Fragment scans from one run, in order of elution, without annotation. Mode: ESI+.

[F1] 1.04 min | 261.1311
mz:261.1301 int:999
mz:123.0798 int:128
mz:109.0644 int:98
mz:259.1142 int:74
mz:81.0695 int:43
mz:119.0860 int:40
mz:86.0974 int:39
mz:121.0667 int:38
mz:125.0184 int:37
mz:95.0848 int:36

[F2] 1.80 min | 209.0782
mz:162.0550 int:999
mz:144.0455 int:290
mz:134.0604 int:214
mz:116.0501 int:141
mz:148.0402 int:122
mz:163.0590 int:72
mz:176.9794 int:67
mz:145.0491 int:59
mz:106.0653 int:47
mz:84.9602 int:44
mz:89.0396 int:41
mz:92.0504 int:35
mz:156.9696 int:35
mz:139.0775 int:33

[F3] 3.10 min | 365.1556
mz:363.1634 int:999
mz:305.1563 int:411
mz:365.1592 int:168
mz:306.1597 int:104
mz:307.1566 int:91
mz:129.1018 int:87
mz:120.0787 int:61
mz:157.0213 int:51
mz:347.1758 int:51
mz:131.0001 int:47
mz:219.1002 int:45
mz:168.1121 int:44
mz:123.0494 int:44
mz:166.0939 int:40

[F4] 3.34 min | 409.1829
mz:407.1881 int:999
mz:349.1837 int:412
mz:409.1869 int:181
mz:350.1877 int:61
mz:136.0736 int:30
mz:351.1896 int:25
mz:223.0937 int:20

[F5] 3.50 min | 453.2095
mz:451.2155 int:999
mz:393.2094 int:344
mz:453.2133 int:162
mz:394.2137 int:50

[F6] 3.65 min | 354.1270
mz:226.0317 int:999
mz:354.1258 int:362
mz:269.0731 int:308
mz:210.0372 int:111
mz:270.0784 int:102
mz:227.0340 int:93
mz:253.0770 int:76
mz:209.0776 int:72
mz:312.1180 int:72
mz:221.1066 int:70
mz:181.0822 int:65
mz:86.0592 int:51
mz:236.0262 int:51
mz:198.0380 int:46

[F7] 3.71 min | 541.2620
mz:541.2629 int:999
mz:539.2684 int:78
mz:269.1390 int:15
mz:209.0845 int:14
mz:295.1517 int:12
mz:295.1176 int:11
mz:267.1203 int:11
mz:206.1182 int:10
mz:265.1423 int:9
mz:129.1020 int:8
mz:283.1123 int:8
mz:223.0977 int:7
mz:100.0748 int:7
mz:313.1221 int:7

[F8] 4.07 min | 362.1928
mz:362.1918 int:999
mz:181.0835 int:501
mz:183.1496 int:386
mz:206.1198 int:378
mz:205.1310 int:355
mz:180.1015 int:339
mz:197.0850 int:266
mz:193.0561 int:246
mz:173.0187 int:243
mz:359.6807 int:243
mz:211.0972 int:235
mz:175.0312 int:227
mz:121.1027 int:221

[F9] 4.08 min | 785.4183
mz:785.4172 int:999
mz:455.2277 int:8
mz:305.1822 int:7
mz:483.2233 int:7
mz:293.1443 int:7
mz:424.7413 int:7
mz:445.1943 int:7
mz:783.2913 int:7
mz:381.1927 int:7
mz:267.1187 int:6
mz:213.0881 int:6
mz:271.1095 int:6
mz:180.1024 int:6
mz:531.2422 int:6

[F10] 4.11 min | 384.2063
mz:384.2056 int:999
mz:381.6983 int:97
mz:277.0954 int:87
mz:335.0504 int:83
mz:255.1223 int:74
mz:221.1089 int:64
mz:233.0687 int:61
mz:123.0793 int:60
mz:183.0655 int:56
mz:237.1063 int:53
mz:181.1058 int:49
mz:253.0800 int:49
mz:137.0576 int:47
mz:381.1891 int:46

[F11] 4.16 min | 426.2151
mz:180.1029 int:999
mz:426.2153 int:203
mz:181.1051 int:99
mz:233.0791 int:59
mz:105.0354 int:59
mz:209.0786 int:50
mz:126.0933 int:49
mz:305.1924 int:40
mz:179.0028 int:33
mz:211.0930 int:32
mz:149.0602 int:32
mz:160.9921 int:32
mz:93.0684 int:29
mz:84.0827 int:28

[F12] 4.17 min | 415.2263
mz:233.0797 int:999
mz:221.1092 int:180
mz:209.0791 int:149
mz:180.1014 int:102
mz:255.1222 int:88
mz:123.0416 int:86
mz:197.0792 int:78
mz:149.0583 int:73
mz:415.2321 int:71
mz:234.0786 int:70
mz:105.0351 int:62
mz:137.0551 int:54
mz:215.0186 int:44
mz:120.0815 int:42

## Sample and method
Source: Homo sapiens
Instrument: maXis
Extract: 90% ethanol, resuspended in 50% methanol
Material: feces (swab extract)
Method: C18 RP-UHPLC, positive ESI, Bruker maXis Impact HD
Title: feeding study
